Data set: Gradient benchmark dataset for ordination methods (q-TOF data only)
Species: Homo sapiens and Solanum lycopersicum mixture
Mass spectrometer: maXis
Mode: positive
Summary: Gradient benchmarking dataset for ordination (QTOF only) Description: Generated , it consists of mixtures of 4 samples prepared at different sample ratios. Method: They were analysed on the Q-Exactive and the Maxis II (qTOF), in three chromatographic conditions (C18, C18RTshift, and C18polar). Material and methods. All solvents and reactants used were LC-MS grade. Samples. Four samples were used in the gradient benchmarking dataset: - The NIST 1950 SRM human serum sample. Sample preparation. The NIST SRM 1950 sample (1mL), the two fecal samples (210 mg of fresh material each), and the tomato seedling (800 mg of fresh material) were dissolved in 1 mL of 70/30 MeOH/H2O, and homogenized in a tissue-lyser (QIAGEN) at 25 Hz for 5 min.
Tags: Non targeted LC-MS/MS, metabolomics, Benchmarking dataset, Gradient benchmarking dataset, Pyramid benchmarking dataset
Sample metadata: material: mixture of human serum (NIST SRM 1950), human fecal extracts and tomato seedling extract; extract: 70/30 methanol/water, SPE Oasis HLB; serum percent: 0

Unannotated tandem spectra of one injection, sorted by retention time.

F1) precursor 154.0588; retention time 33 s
80.0496 <222>; 92.0487 <32>; 108.0437 <1000>; 109.0468 <117>; 110.0565 <33>; 136.0370 <208>; 137.0359 <43>; 138.0224 <30>

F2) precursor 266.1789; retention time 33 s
112.1114 <190>; 120.0813 <65>; 122.0703 <137>; 123.0434 <1000>; 129.1411 <74>; 136.0620 <656>; 137.0504 <59>; 145.0292 <239>; 177.0560 <177>; 222.1137 <297>

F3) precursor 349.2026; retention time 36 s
122.0722 <359>; 123.0469 <334>; 150.9741 <317>; 173.1301 <313>; 233.0197 <402>; 245.0320 <381>; 247.0624 <1000>; 247.9284 <377>; 278.1240 <331>; 341.2589 <359>

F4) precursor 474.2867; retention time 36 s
103.0474 <52>; 123.0452 <117>; 163.0405 <159>; 177.0558 <42>; 222.1142 <1000>; 223.1092 <97>; 236.1268 <145>; 319.1895 <46>; 337.2036 <43>; 457.2423 <56>

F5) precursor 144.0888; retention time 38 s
91.0517 <290>; 115.0533 <1000>; 116.0560 <498>; 117.0585 <807>; 118.0605 <168>; 127.0558 <163>; 128.0491 <284>; 129.0551 <170>; 141.0593 <104>; 142.0662 <308>

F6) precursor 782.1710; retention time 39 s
143.0739 <10>; 144.0800 <1000>; 145.0842 <115>; 161.1072 <114>; 162.1115 <13>; 622.0292 <179>; 623.0259 <26>

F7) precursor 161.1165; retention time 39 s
91.0532 <81>; 115.0538 <287>; 116.0588 <74>; 117.0650 <216>; 128.0516 <75>; 142.0651 <87>; 143.0712 <617>; 144.0792 <1000>; 145.0813 <139>; 155.0606 <128>

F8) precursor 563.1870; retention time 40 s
119.0477 <331>; 123.0435 <431>; 147.0448 <1000>; 167.0341 <428>; 189.0572 <464>; 231.0668 <494>; 233.0453 <343>; 255.0665 <340>; 273.0802 <338>; 287.0552 <384>

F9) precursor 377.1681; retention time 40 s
135.1162 <54>; 172.0884 <139>; 200.0820 <75>; 216.0766 <167>; 243.0878 <1000>; 244.0900 <160>; 247.9301 <62>; 335.1684 <104>; 355.1838 <65>; 359.1375 <65>

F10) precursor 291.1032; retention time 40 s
119.0470 <102>; 123.0445 <546>; 139.0387 <1000>; 140.0420 <111>; 143.0516 <96>; 147.0461 <284>; 161.0598 <184>; 179.0746 <69>; 189.0536 <122>; 207.0685 <148>

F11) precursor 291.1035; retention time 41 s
119.0486 <111>; 123.0430 <572>; 139.0384 <1000>; 140.0430 <112>; 147.0450 <392>; 161.0604 <162>; 177.0533 <68>; 179.0711 <89>; 189.0555 <69>; 207.0657 <91>

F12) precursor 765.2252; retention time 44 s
331.0991 <79>; 393.0999 <35>; 463.1407 <1000>; 464.1450 <207>; 520.0095 <39>; 602.0136 <38>; 677.9638 <58>; 695.9850 <66>; 721.9592 <38>; 739.9702 <69>

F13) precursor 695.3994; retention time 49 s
107.0462 <156>; 222.1161 <1000>; 223.1234 <88>; 293.1870 <431>; 331.2124 <84>; 474.2594 <110>; 514.2877 <115>; 531.3221 <82>; 622.0369 <169>; 693.3508 <102>

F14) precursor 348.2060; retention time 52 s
95.0871 <53>; 101.0152 <57>; 112.1130 <94>; 123.0434 <619>; 165.0550 <174>; 202.1001 <97>; 216.1259 <69>; 222.1130 <1000>; 223.1130 <165>; 293.1931 <122>

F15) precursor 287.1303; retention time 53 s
145.0761 <154>; 172.0881 <1000>; 173.1081 <431>; 186.1055 <121>; 198.0671 <277>; 198.1025 <131>; 216.0778 <370>; 216.1102 <99>; 243.0896 <517>; 244.1092 <240>

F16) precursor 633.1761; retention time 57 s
303.0502 <469>; 304.0549 <94>; 324.0238 <115>; 325.0327 <264>; 331.1015 <1000>; 332.1045 <131>; 377.0200 <130>; 395.0286 <165>; 487.0828 <96>; 622.0278 <197>

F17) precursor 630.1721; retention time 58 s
219.0183 <215>; 237.0271 <145>; 303.0499 <1000>; 304.0495 <217>; 324.0215 <117>; 325.0309 <122>; 331.0999 <954>; 377.0171 <195>; 395.0247 <247>; 419.0352 <150>

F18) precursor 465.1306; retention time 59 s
165.0166 <50>; 201.0026 <34>; 237.0281 <35>; 303.0500 <1000>; 304.0515 <175>; 377.0182 <153>; 394.9732 <39>; 395.0303 <152>; 396.0318 <37>

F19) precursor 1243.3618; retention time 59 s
303.0524 <134>; 304.0576 <30>; 331.1057 <17>; 465.1045 <22>; 631.1321 <17>; 633.1436 <1000>; 634.1464 <302>; 635.1566 <79>; 649.1104 <20>; 952.1445 <17>

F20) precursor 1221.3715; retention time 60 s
129.0546 <34>; 303.0519 <1000>; 304.0536 <146>; 305.0572 <29>; 465.1028 <134>; 466.1092 <25>; 611.1584 <14>

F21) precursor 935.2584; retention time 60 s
129.0535 <95>; 237.0263 <77>; 303.0522 <1000>; 304.0579 <161>; 419.0262 <132>; 509.0275 <74>; 630.1360 <88>; 631.1021 <160>; 649.1093 <394>; 650.1159 <146>

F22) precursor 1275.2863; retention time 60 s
503.0291 <131>; 519.0267 <995>; 520.0244 <412>; 521.0501 <122>; 633.1427 <163>; 658.0053 <1000>; 659.0065 <419>; 660.0021 <125>; 665.0818 <566>; 666.0892 <121>

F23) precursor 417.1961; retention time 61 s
182.0773 <328>; 187.1503 <328>; 211.9839 <320>; 239.0815 <340>; 250.1154 <411>; 255.1135 <622>; 273.1281 <1000>; 274.1323 <768>

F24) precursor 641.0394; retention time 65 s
150.0905 <136>; 191.1511 <119>; 219.1502 <417>; 222.1104 <603>; 223.1176 <113>; 293.1852 <134>; 540.0094 <165>; 602.0239 <1000>; 603.0269 <206>; 639.3411 <230>

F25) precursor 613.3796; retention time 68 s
303.0526 <1000>; 304.0490 <200>

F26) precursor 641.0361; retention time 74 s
222.1097 <176>; 293.1821 <109>; 439.2720 <74>; 518.0006 <80>; 520.0050 <83>; 540.0043 <98>; 582.0073 <106>; 602.0246 <1000>; 603.0354 <93>; 639.3370 <133>

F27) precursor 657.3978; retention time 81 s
136.0734 <586>; 201.0525 <649>; 246.0008 <522>; 323.0992 <1000>; 520.0193 <497>; 602.0261 <535>

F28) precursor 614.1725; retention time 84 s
161.0152 <110>; 245.0371 <180>; 287.0565 <311>; 308.0294 <139>; 309.0361 <168>; 331.1012 <1000>; 361.0320 <203>; 379.0370 <123>; 469.0461 <117>; 471.0858 <126>

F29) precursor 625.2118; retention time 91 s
393.9716 <41>; 413.9785 <27>; 455.9864 <32>; 475.9944 <43>; 477.9910 <68>; 540.0071 <157>; 541.0106 <45>; 558.0171 <57>; 622.0291 <1000>; 623.0322 <351>

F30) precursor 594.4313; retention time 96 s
112.0754 <120>; 124.1112 <18>; 161.1323 <19>; 253.1988 <28>; 255.2108 <53>; 574.3766 <67>; 575.3826 <28>; 576.3904 <1000>; 577.3927 <391>; 578.3975 <70>

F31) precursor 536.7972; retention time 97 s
112.0763 <432>; 124.1090 <64>; 145.0492 <66>; 161.1322 <70>; 253.1988 <78>; 414.3369 <196>; 415.3389 <67>; 527.7653 <1000>; 528.2661 <608>; 528.7681 <180>

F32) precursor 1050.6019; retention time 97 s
325.1133 <34>; 622.0410 <38>; 1030.5115 <47>; 1031.5192 <41>; 1032.4213 <63>; 1032.5350 <1000>; 1033.5330 <519>; 1034.5364 <155>; 1035.5331 <34>; 1048.5194 <33>

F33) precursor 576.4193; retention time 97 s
112.0759 <1000>; 124.1121 <293>; 161.1347 <321>; 234.9891 <425>; 255.2053 <527>; 290.0030 <300>; 337.2066 <300>; 339.2245 <434>; 414.3389 <449>; 415.3490 <287>

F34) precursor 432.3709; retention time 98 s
112.0757 <153>; 157.1013 <21>; 161.1367 <48>; 255.2085 <57>; 271.2090 <28>; 273.0738 <27>; 273.2198 <79>; 414.3382 <1000>; 415.3430 <320>; 416.3479 <33>

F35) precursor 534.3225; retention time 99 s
112.0754 <384>; 145.0488 <99>; 161.1313 <89>; 414.3391 <455>; 415.3406 <160>; 456.2009 <84>; 479.1357 <97>; 527.7642 <1000>; 528.2686 <550>; 528.7692 <142>

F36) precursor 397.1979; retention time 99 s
115.9589 <199>; 133.9690 <306>; 144.0786 <144>; 146.0974 <157>; 164.0687 <195>; 190.0859 <978>; 337.2065 <145>; 339.2213 <149>; 351.1722 <1000>; 352.1762 <170>

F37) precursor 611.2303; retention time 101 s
153.0204 <165>; 177.0562 <93>; 195.0280 <261>; 263.0558 <150>; 303.0859 <1000>; 304.0913 <142>; 305.0908 <60>; 347.2072 <89>; 395.1194 <96>; 558.0247 <65>

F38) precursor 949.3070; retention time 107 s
167.0349 <140>; 207.0659 <446>; 303.0513 <1000>; 304.0525 <215>; 321.0943 <103>; 507.0970 <172>; 508.1036 <108>; 603.1132 <181>; 621.1240 <113>; 639.1312 <144>

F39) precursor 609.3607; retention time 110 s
165.0522 <146>; 207.1478 <87>; 222.0836 <79>; 222.1129 <1000>; 223.1164 <141>; 255.2152 <77>; 293.1835 <208>; 371.1915 <113>; 592.3254 <60>; 592.3879 <67>

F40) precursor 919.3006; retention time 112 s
97.0278 <60>; 167.0349 <112>; 177.0553 <531>; 178.0606 <35>; 245.0822 <90>; 291.0871 <157>; 303.0507 <1000>; 304.0569 <125>; 309.1027 <39>; 465.0983 <41>

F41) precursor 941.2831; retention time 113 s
129.0562 <88>; 147.0450 <68>; 177.0522 <89>; 303.0463 <66>; 331.1117 <116>; 339.2199 <62>; 493.1339 <152>; 639.1896 <1000>; 640.1910 <185>; 641.1776 <91>

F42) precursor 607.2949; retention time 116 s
150.0934 <446>; 223.1237 <455>; 286.9320 <343>; 339.2168 <343>; 403.1550 <369>; 417.1759 <1000>; 440.1507 <425>; 449.1300 <528>

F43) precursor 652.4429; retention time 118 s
255.2115 <318>; 256.2153 <92>; 435.2745 <177>; 545.3423 <138>; 546.3402 <81>; 574.3709 <263>; 575.3757 <80>; 592.3837 <1000>; 593.3843 <329>; 634.3860 <80>

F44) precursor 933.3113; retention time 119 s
167.0336 <133>; 175.0382 <71>; 207.0641 <657>; 208.0709 <95>; 247.0914 <50>; 275.0910 <167>; 287.0568 <1000>; 288.0606 <275>; 303.0847 <70>; 321.0991 <88>

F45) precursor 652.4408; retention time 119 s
161.1324 <76>; 255.2118 <555>; 435.2702 <106>; 545.3448 <215>; 546.3563 <85>; 574.3738 <302>; 575.3749 <156>; 592.3851 <1000>; 593.3946 <335>; 634.3962 <144>

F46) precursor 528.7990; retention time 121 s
145.0508 <244>; 161.1332 <1000>; 255.2111 <370>; 416.3561 <938>; 417.3591 <251>; 457.2103 <536>; 457.7120 <377>; 479.1395 <282>; 519.7702 <622>; 520.2693 <442>

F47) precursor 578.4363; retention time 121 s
114.0892 <106>; 147.1167 <111>; 161.1330 <298>; 255.2111 <1000>; 256.2147 <190>; 273.2196 <129>; 435.2765 <235>; 560.3953 <379>; 561.3995 <188>; 576.3908 <156>

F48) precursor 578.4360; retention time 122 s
114.0908 <121>; 147.1177 <106>; 161.1336 <323>; 255.2122 <1000>; 256.2139 <241>; 273.2225 <127>; 435.2764 <168>; 560.3943 <424>; 561.4005 <136>; 576.3900 <134>

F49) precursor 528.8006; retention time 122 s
114.0894 <372>; 145.0507 <292>; 147.1171 <322>; 161.1327 <1000>; 255.2130 <675>; 416.3552 <753>; 417.3575 <353>; 457.2091 <821>; 457.7097 <325>; 519.7633 <473>

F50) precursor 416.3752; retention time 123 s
119.0832 <90>; 147.1189 <90>; 159.1175 <164>; 161.1339 <1000>; 173.1400 <127>; 255.2113 <535>; 273.2235 <650>; 274.2246 <93>; 398.3431 <475>; 414.3393 <189>

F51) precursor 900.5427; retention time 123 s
145.0519 <695>; 163.0576 <238>; 173.1320 <300>; 177.0558 <558>; 255.2113 <402>; 277.1176 <300>; 287.0553 <1000>; 414.3551 <285>; 415.3342 <261>; 622.0181 <402>

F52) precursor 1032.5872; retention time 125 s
145.0496 <362>; 255.2072 <272>; 273.2240 <362>; 396.3265 <817>; 414.3447 <1000>; 415.3427 <214>; 577.3797 <231>; 1028.5179 <344>; 1029.5057 <520>; 1030.4944 <432>

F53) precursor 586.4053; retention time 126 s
134.0950 <183>; 136.1108 <713>; 137.1163 <173>; 147.1159 <152>; 253.1955 <376>; 558.0301 <130>; 568.3640 <1000>; 569.3090 <117>; 569.3685 <457>; 570.3663 <121>

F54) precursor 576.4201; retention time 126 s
135.1186 <78>; 147.1176 <139>; 159.1191 <125>; 161.1333 <289>; 255.2121 <1000>; 256.2175 <240>; 273.2214 <123>; 396.3320 <124>; 414.3357 <258>; 435.2739 <131>

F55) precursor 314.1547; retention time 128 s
93.0698 <101>; 117.0322 <118>; 121.0658 <344>; 123.0467 <176>; 145.0281 <421>; 146.0330 <103>; 149.0607 <122>; 177.0555 <1000>; 178.0611 <118>; 205.0469 <114>

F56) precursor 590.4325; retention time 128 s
136.1128 <269>; 140.1078 <372>; 161.1351 <362>; 255.2126 <1000>; 256.2140 <196>; 435.2775 <208>; 570.3745 <704>; 571.3854 <351>; 574.3774 <295>; 588.3890 <583>

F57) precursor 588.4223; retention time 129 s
134.0950 <237>; 136.1119 <598>; 140.1054 <184>; 159.1175 <161>; 161.1317 <150>; 255.2115 <456>; 435.2742 <97>; 558.0225 <103>; 570.3834 <1000>; 571.3801 <390>

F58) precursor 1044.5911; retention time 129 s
127.0414 <335>; 136.1156 <506>; 140.1066 <796>; 253.1934 <381>; 255.2156 <739>; 394.3099 <327>; 1026.5238 <1000>; 1027.5234 <350>; 1027.5702 <284>; 1030.4940 <404>

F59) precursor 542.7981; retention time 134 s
127.0414 <235>; 145.0522 <327>; 159.1183 <280>; 161.1334 <303>; 229.1152 <259>; 253.1946 <516>; 254.2004 <299>; 347.0989 <224>; 414.3419 <1000>; 509.1570 <345>

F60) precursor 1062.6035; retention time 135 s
145.0518 <743>; 163.0590 <597>; 164.1067 <271>; 396.3250 <378>; 397.3266 <264>; 414.3445 <1000>; 415.3440 <288>; 576.3917 <355>; 577.3877 <289>; 1046.5176 <351>

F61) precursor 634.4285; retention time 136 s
149.0969 <126>; 157.1024 <81>; 253.1973 <468>; 254.2002 <95>; 271.2085 <165>; 433.2625 <122>; 545.3514 <182>; 574.3776 <1000>; 575.3812 <383>; 616.3879 <100>

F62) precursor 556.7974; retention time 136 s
149.0972 <238>; 157.1008 <126>; 163.1124 <103>; 253.1981 <247>; 456.2024 <434>; 456.7060 <207>; 518.2502 <120>; 526.7612 <1000>; 527.2617 <516>; 527.7632 <203>

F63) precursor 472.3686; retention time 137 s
149.0967 <309>; 157.1019 <188>; 163.1139 <194>; 253.1965 <564>; 271.2081 <911>; 272.2121 <304>; 383.2976 <275>; 394.3103 <260>; 412.3251 <1000>; 413.3251 <345>

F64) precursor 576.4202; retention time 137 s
114.0917 <122>; 126.1286 <104>; 147.1180 <127>; 157.1027 <303>; 159.1182 <104>; 253.1977 <1000>; 254.2010 <195>; 271.2086 <220>; 558.3834 <920>; 559.3865 <345>

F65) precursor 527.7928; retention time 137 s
157.1025 <184>; 253.1980 <350>; 414.3400 <468>; 456.2023 <485>; 456.7037 <230>; 461.7474 <172>; 479.1421 <177>; 518.7631 <1000>; 519.2632 <633>; 519.7642 <234>

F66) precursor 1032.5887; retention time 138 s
145.0509 <184>; 163.0613 <167>; 253.1978 <247>; 271.2092 <104>; 396.3294 <530>; 397.3326 <149>; 414.3403 <1000>; 415.3435 <275>; 576.3934 <389>; 577.3981 <135>

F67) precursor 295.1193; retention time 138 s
85.0278 <298>; 97.0290 <1000>; 99.0458 <34>; 109.0306 <80>; 115.0393 <434>; 119.0842 <29>; 127.0409 <75>; 133.0508 <63>; 139.0414 <44>; 145.0517 <97>

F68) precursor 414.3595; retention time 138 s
147.1180 <168>; 157.1027 <277>; 159.1180 <224>; 175.1128 <178>; 253.1971 <1000>; 254.2003 <204>; 271.2081 <711>; 272.2104 <149>; 396.3287 <925>; 397.3325 <247>

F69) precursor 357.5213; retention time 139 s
133.1036 <177>; 147.1190 <232>; 158.9980 <207>; 189.0091 <186>; 201.0095 <371>; 219.0203 <291>; 237.0318 <1000>; 253.1969 <186>; 261.0288 <267>; 279.0435 <422>

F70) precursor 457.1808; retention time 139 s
85.0281 <318>; 97.0289 <514>; 109.0278 <189>; 115.0393 <650>; 127.0392 <602>; 133.0488 <148>; 145.0504 <1000>; 229.0520 <651>; 230.0553 <121>; 241.0770 <143>

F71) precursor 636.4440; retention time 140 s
149.0975 <115>; 161.1340 <74>; 255.2134 <440>; 256.2171 <88>; 435.2783 <289>; 436.2820 <80>; 547.3674 <164>; 576.3942 <1000>; 577.3976 <373>; 618.4052 <100>

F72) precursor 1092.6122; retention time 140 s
145.0507 <56>; 149.0978 <33>; 163.0618 <60>; 255.2136 <58>; 273.2242 <66>; 1032.5428 <1000>; 1033.5457 <494>; 1034.5499 <177>; 1035.5505 <33>; 1074.5525 <37>

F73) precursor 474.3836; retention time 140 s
149.0974 <203>; 161.1341 <269>; 163.1134 <111>; 255.2136 <295>; 273.2244 <1000>; 274.2280 <229>; 385.3142 <258>; 396.3300 <140>; 414.3406 <936>; 415.3441 <260>

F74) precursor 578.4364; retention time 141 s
114.0923 <102>; 126.1283 <87>; 147.1183 <127>; 161.1341 <333>; 255.2138 <1000>; 256.2168 <198>; 273.2248 <126>; 435.2782 <214>; 560.4000 <785>; 561.4026 <291>

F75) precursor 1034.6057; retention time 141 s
145.0512 <251>; 163.0621 <271>; 255.2144 <261>; 273.2251 <245>; 398.3466 <271>; 416.3570 <1000>; 417.3610 <305>; 435.2792 <154>; 578.4106 <461>; 579.4153 <151>

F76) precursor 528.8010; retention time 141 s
145.0509 <187>; 161.1343 <417>; 255.2140 <328>; 416.3566 <762>; 417.3590 <211>; 457.2113 <909>; 457.7128 <411>; 519.7723 <1000>; 520.2719 <672>; 520.7725 <255>

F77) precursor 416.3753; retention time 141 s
147.1183 <160>; 159.1185 <118>; 161.1343 <982>; 162.1380 <124>; 255.2141 <761>; 256.2175 <146>; 273.2248 <1000>; 274.2285 <201>; 398.3464 <933>; 399.3485 <281>

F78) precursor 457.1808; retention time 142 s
85.0289 <428>; 97.0291 <675>; 109.0293 <210>; 115.0397 <585>; 127.0398 <704>; 133.0505 <223>; 145.0513 <1000>; 163.0621 <167>; 199.0767 <128>; 241.0732 <129>

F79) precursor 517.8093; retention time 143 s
97.0291 <62>; 115.0404 <58>; 127.0405 <62>; 145.0517 <92>; 161.1348 <70>; 255.2148 <146>; 273.2256 <63>; 416.3578 <1000>; 417.3610 <285>; 418.3652 <43>

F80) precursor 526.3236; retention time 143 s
145.0507 <211>; 161.1339 <404>; 255.2139 <310>; 416.3566 <856>; 417.3601 <243>; 457.2120 <935>; 457.7137 <371>; 519.7728 <1000>; 520.2729 <595>; 520.7731 <174>

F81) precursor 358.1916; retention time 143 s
147.1194 <211>; 158.9995 <240>; 161.1335 <740>; 177.0089 <282>; 201.0101 <473>; 219.0211 <565>; 237.0311 <1000>; 255.2135 <329>; 261.0316 <221>; 279.0419 <388>

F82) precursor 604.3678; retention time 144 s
89.0592 <337>; 133.0864 <1000>; 144.0805 <320>; 177.1140 <763>; 188.1075 <281>; 221.1407 <347>; 283.1782 <205>; 339.2280 <198>; 398.3495 <262>; 601.8433 <238>

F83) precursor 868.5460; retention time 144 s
866.4955 <1000>

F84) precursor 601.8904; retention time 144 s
89.0591 <257>; 133.0868 <1000>; 177.1157 <786>; 221.1453 <277>; 337.1996 <165>; 337.2217 <154>; 339.2268 <186>; 398.3440 <368>; 399.3479 <232>; 416.3520 <396>

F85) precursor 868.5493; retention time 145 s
866.4963 <1000>

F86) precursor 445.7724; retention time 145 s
98.0999 <109>; 181.0408 <93>; 207.0564 <241>; 233.0770 <105>; 251.0833 <134>; 277.0993 <119>; 398.3454 <1000>; 399.3500 <311>; 400.3530 <89>; 430.3350 <180>

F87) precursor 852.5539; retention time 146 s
850.5027 <1000>

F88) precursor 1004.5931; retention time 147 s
114.0906 <231>; 133.0497 <194>; 255.2163 <379>; 273.2261 <291>; 398.3459 <312>; 416.3570 <1000>; 417.3598 <407>; 435.2777 <212>; 436.2845 <194>; 578.4090 <205>

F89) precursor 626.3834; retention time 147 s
89.0609 <33>; 133.0869 <244>; 177.1152 <84>; 478.9961 <47>; 541.0146 <127>; 542.0188 <48>; 559.0298 <38>; 622.0291 <41>; 623.0381 <1000>; 624.0408 <385>

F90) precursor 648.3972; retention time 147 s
89.0604 <294>; 133.0865 <1000>; 144.0775 <258>; 177.1155 <579>; 188.1056 <175>; 221.1428 <217>; 283.1794 <137>; 645.3668 <181>; 645.8607 <395>; 646.3625 <142>

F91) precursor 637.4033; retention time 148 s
89.0599 <307>; 131.0704 <131>; 133.0872 <1000>; 177.1130 <628>; 221.1450 <129>; 255.2135 <166>; 283.1775 <168>; 576.3896 <266>; 577.3964 <122>; 602.0303 <132>

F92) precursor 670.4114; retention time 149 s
89.0604 <402>; 133.0872 <1000>; 144.0798 <604>; 166.0928 <362>; 177.1144 <734>; 188.1072 <298>; 221.1416 <257>; 667.3782 <666>; 667.8784 <707>; 668.3775 <297>

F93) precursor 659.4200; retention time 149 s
89.0603 <252>; 133.0873 <1000>; 144.0781 <80>; 166.0939 <61>; 177.1146 <725>; 178.1160 <82>; 221.1405 <270>; 283.1786 <162>; 287.1556 <66>; 331.1728 <64>

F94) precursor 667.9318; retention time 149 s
89.0596 <197>; 133.0863 <1000>; 144.0783 <236>; 166.0902 <192>; 177.1140 <759>; 188.1050 <331>; 210.1198 <125>; 221.1410 <198>; 283.1768 <162>; 622.0340 <212>

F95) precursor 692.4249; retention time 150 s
89.0601 <415>; 133.0869 <1000>; 144.0771 <361>; 166.0926 <483>; 177.1145 <564>; 188.1059 <434>; 210.1187 <324>; 221.1390 <290>; 689.3851 <733>; 689.8875 <706>

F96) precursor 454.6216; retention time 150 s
89.0619 <419>; 102.0693 <160>; 107.0498 <122>; 133.0883 <1000>; 177.1143 <459>; 199.0792 <322>; 251.0836 <165>; 349.1880 <267>; 393.2118 <223>; 437.2415 <223>

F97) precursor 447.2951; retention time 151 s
87.0444 <106>; 89.0615 <401>; 102.0703 <190>; 133.0883 <1000>; 134.0888 <92>; 177.1146 <362>; 221.1422 <111>; 239.1545 <103>; 430.3374 <334>; 431.3415 <148>

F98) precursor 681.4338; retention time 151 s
89.0606 <293>; 133.0872 <1000>; 134.0913 <110>; 175.0995 <91>; 177.1145 <691>; 207.0684 <177>; 221.0832 <869>; 221.1426 <216>; 283.1776 <189>; 623.2195 <97>

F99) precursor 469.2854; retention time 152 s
89.0599 <512>; 133.0877 <1000>; 177.1134 <733>; 207.0560 <206>; 221.1369 <214>; 251.0853 <221>; 277.0996 <240>; 349.1885 <215>; 393.2165 <339>; 437.2414 <341>

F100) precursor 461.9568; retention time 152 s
87.0429 <76>; 89.0600 <429>; 90.0635 <64>; 124.0838 <84>; 131.0702 <84>; 133.0872 <1000>; 134.0916 <102>; 161.0667 <73>; 177.1142 <291>; 221.1394 <101>

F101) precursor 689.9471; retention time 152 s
87.0432 <122>; 89.0604 <355>; 102.0682 <189>; 133.0863 <1000>; 166.0896 <106>; 177.1132 <622>; 221.1432 <275>; 283.1759 <119>; 602.0251 <111>; 687.3724 <148>

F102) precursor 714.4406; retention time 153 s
133.0864 <253>; 144.0774 <85>; 147.0457 <64>; 177.1143 <194>; 179.0722 <65>; 207.0676 <259>; 251.0944 <1000>; 252.0974 <145>; 711.4046 <76>; 711.8929 <66>

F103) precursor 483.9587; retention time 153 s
89.0594 <328>; 133.0864 <1000>; 177.1145 <755>; 251.0837 <356>; 277.0995 <179>; 349.1832 <193>; 437.2430 <204>; 481.2643 <225>; 481.9290 <211>; 482.2697 <221>

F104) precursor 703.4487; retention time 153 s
87.0458 <88>; 89.0588 <187>; 133.0871 <1000>; 144.0780 <160>; 177.1128 <871>; 178.1169 <115>; 221.1407 <348>; 283.1766 <143>; 331.1773 <137>; 701.3959 <101>

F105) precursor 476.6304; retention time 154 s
87.0433 <99>; 89.0605 <377>; 102.0695 <98>; 115.0756 <87>; 117.0913 <65>; 133.0869 <1000>; 177.1139 <444>; 221.1398 <82>; 239.1501 <58>; 251.0804 <75>

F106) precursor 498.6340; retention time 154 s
89.0608 <306>; 133.0865 <1000>; 177.1151 <961>; 207.0570 <363>; 221.1408 <284>; 233.0741 <397>; 251.0823 <597>; 277.0997 <532>; 496.6070 <930>; 496.9420 <894>

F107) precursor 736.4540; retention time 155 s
89.0599 <194>; 133.0874 <1000>; 144.0789 <248>; 166.0934 <287>; 177.1151 <602>; 188.1056 <200>; 221.1420 <241>; 733.4133 <267>; 733.9099 <167>; 734.4241 <180>

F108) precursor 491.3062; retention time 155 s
89.0604 <517>; 102.0688 <159>; 133.0871 <1000>; 134.0910 <104>; 177.1131 <627>; 221.1400 <232>; 239.1505 <137>; 251.0832 <90>; 277.0991 <81>; 283.1805 <80>

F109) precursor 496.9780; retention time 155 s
89.0602 <350>; 102.0677 <198>; 131.0720 <123>; 133.0869 <1000>; 177.1146 <571>; 221.1414 <210>; 349.1850 <159>; 393.2143 <247>; 437.2403 <228>; 481.2665 <196>

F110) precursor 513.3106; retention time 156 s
89.0597 <138>; 133.0869 <520>; 144.0773 <174>; 177.1133 <470>; 207.0554 <178>; 221.1412 <122>; 251.0839 <334>; 277.0984 <247>; 511.2819 <1000>; 511.6148 <816>

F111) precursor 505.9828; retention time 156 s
89.0595 <258>; 102.0678 <112>; 133.0872 <1000>; 144.0784 <164>; 166.0906 <130>; 174.0770 <112>; 177.1133 <695>; 221.1411 <247>; 239.1522 <108>; 435.2213 <114>

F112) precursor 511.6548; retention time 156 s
89.0601 <282>; 133.0871 <1000>; 146.0947 <111>; 177.1135 <583>; 221.1413 <167>; 251.0841 <146>; 277.0972 <141>; 349.1871 <149>; 437.2380 <155>; 481.2666 <206>

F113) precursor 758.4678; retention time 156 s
89.0596 <182>; 133.0864 <1000>; 146.0933 <165>; 175.1006 <126>; 177.1139 <537>; 178.1182 <88>; 221.1426 <142>; 283.1771 <105>; 755.4279 <93>; 755.9313 <97>

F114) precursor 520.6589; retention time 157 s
89.0606 <279>; 133.0872 <1000>; 144.0797 <195>; 152.0618 <111>; 166.0910 <148>; 174.0739 <191>; 177.1137 <742>; 196.0881 <134>; 221.1400 <251>; 251.0856 <111>

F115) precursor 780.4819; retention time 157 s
89.0578 <136>; 133.0867 <1000>; 144.0782 <155>; 166.0909 <290>; 177.1143 <717>; 188.1067 <268>; 207.0695 <173>; 221.1407 <194>; 777.4426 <297>; 777.9399 <216>

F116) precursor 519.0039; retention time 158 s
89.0597 <280>; 102.0677 <161>; 117.0917 <57>; 133.0868 <1000>; 134.0904 <68>; 177.1134 <470>; 196.0877 <61>; 221.1400 <113>; 283.1777 <77>; 481.2657 <71>

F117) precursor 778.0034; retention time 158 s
89.0597 <272>; 102.0690 <74>; 133.0864 <1000>; 144.0801 <72>; 146.0946 <90>; 166.0912 <156>; 175.0958 <92>; 177.1138 <457>; 188.1055 <136>; 221.1414 <188>

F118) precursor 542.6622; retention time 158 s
89.0592 <203>; 133.0869 <604>; 144.0784 <258>; 156.0781 <490>; 177.1144 <481>; 492.3265 <298>; 510.3377 <224>; 528.3436 <201>; 540.6309 <921>; 540.9645 <1000>
